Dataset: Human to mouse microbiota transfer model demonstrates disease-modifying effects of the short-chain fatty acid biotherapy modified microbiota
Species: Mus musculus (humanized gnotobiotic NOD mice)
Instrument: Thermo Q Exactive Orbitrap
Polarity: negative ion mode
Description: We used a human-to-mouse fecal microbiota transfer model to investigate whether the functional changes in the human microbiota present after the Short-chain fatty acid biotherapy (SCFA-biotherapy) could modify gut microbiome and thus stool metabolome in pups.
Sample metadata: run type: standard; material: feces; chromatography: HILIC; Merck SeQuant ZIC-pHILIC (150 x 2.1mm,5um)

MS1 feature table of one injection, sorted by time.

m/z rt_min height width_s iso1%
220.135 27.54 1.7e5 15 -
495.292 27.54 1.4e5 70 -
135.945 27.54 1.2e5 18 -
153.038 27.54 1.1e5 15 -
164.899 27.54 7.7e4 8 -
269.248 27.55 2.1e5 37 -
788.542 27.55 1.3e5 39 -
212.075 27.55 1.0e5 27 -
227.189 27.55 9.5e4 13 -
92.066 27.55 7.2e4 35 -
140.072 27.55 6.5e4 6 -
325.184 27.57 2.0e5 15 -
194.082 27.57 8.6e4 6 -
297.153 27.57 7.3e4 33 -
210.150 27.57 6.5e4 7 -
127.897 27.57 6.4e4 8 -
311.169 27.58 2.0e5 38 -
717.482 27.58 1.9e5 29 -
496.302 27.58 1.4e5 17 -
965.663 27.58 1.2e5 29 -
171.103 27.58 1.0e5 54 -
488.876 27.58 8.4e4 12 -
152.072 27.58 6.3e4 8 -
221.082 27.60 1.5e5 7 -
517.333 27.60 8.4e4 74 -
569.264 27.60 7.0e4 8 -
265.119 27.61 8.5e4 12 -
143.082 27.61 7.7e4 19 -
98.025 27.61 7.4e4 24 -
517.274 27.61 6.8e4 5 -
242.221 27.63 9.5e4 18 -
198.954 27.63 8.2e4 6 -
135.045 27.63 7.7e4 33 -
297.243 27.64 2.3e5 38 -
263.129 27.64 1.9e5 22 -
225.151 27.64 1.4e5 16 -
120.045 27.64 4.2e4 4 -
157.087 27.66 6.8e4 19 -
255.205 27.67 1.5e5 28 -
255.278 27.67 1.1e5 13 -
251.148 27.67 8.6e4 20 -
232.044 27.67 8.5e4 17 -
121.041 27.67 5.6e4 13 -
283.252 27.69 1.1e5 18 -
123.056 27.70 7.8e4 9 -
194.952 27.70 5.3e4 7 -
97.041 27.70 5.0e4 18 -
229.207 27.72 1.5e5 36 -
738.513 27.72 1.0e5 11 -
223.181 27.72 9.6e4 17 -
497.335 27.72 9.4e4 7 -
138.941 27.72 7.2e4 29 -
280.236 27.72 6.8e4 11 -
91.030 27.73 1.2e5 11 -
136.051 27.73 1.1e5 6 -
163.062 27.73 8.5e4 9 -
92.025 27.73 5.4e4 6 -
145.051 27.75 1.1e5 11 -
131.036 27.75 6.5e4 6 -
513.830 27.77 9.5e4 12 -
597.311 27.77 6.2e4 7 -
99.020 27.77 5.9e4 13 -
277.182 27.78 1.1e5 17 -
143.071 27.78 7.0e4 16 -
140.072 27.78 5.5e4 51 -
451.394 27.80 9.3e4 10 -
283.247 27.80 7.9e4 20 -
164.035 27.80 7.6e4 25 -
87.045 27.80 7.5e4 23 -
130.087 27.80 4.1e4 11 -
253.217 27.81 1.5e5 27 -
718.486 27.81 8.6e4 25 -
155.083 27.81 4.1e4 7 -
763.482 27.83 5.4e4 13 -
170.119 27.83 5.2e4 14 -
248.973 27.84 1.9e5 21 -
805.442 27.84 5.3e4 16 -
680.505 27.86 1.1e5 41 -
152.071 27.86 6.1e4 6 -
120.057 27.86 5.4e4 18 -
206.154 27.86 4.7e4 6 -
845.459 27.87 1.2e5 38 49
557.292 27.87 8.8e4 44 -
163.113 27.87 5.6e4 14 -
789.547 27.89 6.3e4 13 -
172.958 27.89 5.1e4 15 -
101.989 27.89 4.9e4 39 -
783.459 27.90 1.4e5 27 -
619.293 27.90 5.8e4 9 -
117.056 27.90 4.1e4 6 -
491.307 27.92 5.5e4 9 -
110.025 27.92 3.9e4 14 -
118.942 27.95 7.2e4 36 -
105.936 27.95 5.9e4 32 -
151.040 27.96 4.7e4 27 -
417.975 28.00 7.2e4 26 -
394.851 28.00 5.7e4 26 -
615.239 28.00 4.6e4 9 -
100.988 28.01 4.8e4 24 -
272.922 28.03 1.1e5 31 -
579.275 28.03 7.4e4 13 -
378.886 28.03 5.2e4 12 -
212.835 28.03 4.4e4 11 -
546.824 28.03 3.8e4 14 -
157.087 28.04 6.3e4 14 -
517.275 28.04 5.1e4 38 -
134.047 28.06 5.1e4 20 -
94.984 28.07 5.3e4 7 -
117.056 28.07 4.8e4 6 -
283.252 28.07 4.2e4 14 -
152.072 28.07 4.2e4 16 -
483.946 28.07 3.8e4 15 -
145.051 28.09 1.0e5 8 -
163.051 28.09 8.9e4 18 -
506.831 28.09 8.6e4 18 -
328.879 28.09 7.7e4 23 -
356.904 28.09 5.4e4 13 -
209.155 28.09 4.5e4 16 -
111.020 28.09 3.7e4 6 -
120.057 28.10 1.5e5 6 -
163.062 28.10 1.5e5 6 -
107.036 28.10 1.3e5 9 -
440.860 28.10 1.2e5 18 -
416.842 28.10 9.0e4 32 -
118.041 28.10 8.4e4 5 -
123.056 28.10 7.7e4 18 -
124.051 28.10 7.3e4 6 -
171.067 28.10 7.2e4 8 -
185.082 28.10 5.8e4 7 -
119.050 28.10 4.8e4 20 -
121.041 28.10 4.8e4 19 -
236.174 28.10 4.0e4 9 -
143.083 28.10 3.5e4 8 -
226.181 28.12 4.7e4 9 -
158.934 28.12 3.6e4 5 -
484.850 28.14 8.5e4 12 -
120.045 28.14 4.9e4 47 -
102.056 28.15 5.0e4 36 -
220.136 28.15 3.4e4 7 -
271.061 28.17 7.4e4 30 -
98.967 28.18 1.5e5 43 -
538.290 28.18 1.3e5 51 -
966.665 28.18 5.2e4 38 -
378.885 28.20 6.1e4 10 -
132.868 28.20 5.7e4 45 -
716.474 28.20 5.1e4 8 -
293.194 28.20 4.5e4 7 -
143.082 28.20 4.2e4 7 -
350.870 28.21 1.0e5 25 -
759.420 28.21 3.8e4 10 -
228.957 28.21 3.4e4 7 -
805.441 28.23 4.7e4 18 -
903.660 28.23 4.7e4 14 -
95.986 28.24 7.1e4 24 -
255.277 28.24 5.0e4 12 -
143.071 28.24 4.6e4 19 -
110.036 28.24 4.3e4 8 -
255.183 28.24 4.2e4 8 -
170.119 28.26 5.3e4 30 -
846.459 28.26 5.0e4 8 -
246.898 28.26 4.3e4 17 -
289.072 28.26 3.5e4 8 -
166.984 28.27 6.5e4 23 -
491.307 28.27 4.6e4 8 -
243.196 28.27 4.2e4 19 -
514.450 28.27 4.1e4 7 -
484.850 28.27 3.9e4 4 -
85.999 28.29 4.7e4 19 -
743.502 28.29 4.3e4 13 -
440.887 28.29 4.0e4 4 -
123.989 28.30 9.0e4 94 -
309.122 28.30 7.4e4 28 -
255.197 28.32 5.8e4 16 -
824.477 28.32 4.2e4 11 -
172.970 28.32 4.1e4 9 -
228.957 28.32 3.3e4 6 -
311.119 28.32 3.3e4 6 -
140.919 28.34 7.6e4 33 -
127.897 28.35 9.4e4 34 -
225.152 28.35 7.1e4 35 -
286.078 28.35 4.7e4 19 -
146.025 28.35 4.6e4 26 -
111.020 28.35 3.5e4 9 -
134.865 28.37 7.3e4 37 -
133.066 28.37 7.0e4 17 -
185.155 28.37 5.7e4 38 -
287.161 28.37 4.6e4 24 -
220.936 28.37 3.7e4 13 -
253.144 28.37 3.3e4 4 -
91.040 28.37 3.2e4 26 -
534.256 28.38 9.7e4 42 -
147.067 28.38 3.7e4 6 -
155.108 28.38 3.4e4 9 -
94.993 28.40 1.6e5 10 -
512.344 28.40 1.0e5 16 -
236.174 28.40 4.1e4 10 -
242.220 28.40 3.7e4 18 -
167.952 28.41 4.4e4 40 -
789.546 28.41 4.4e4 38 -
397.226 28.41 4.0e4 23 -
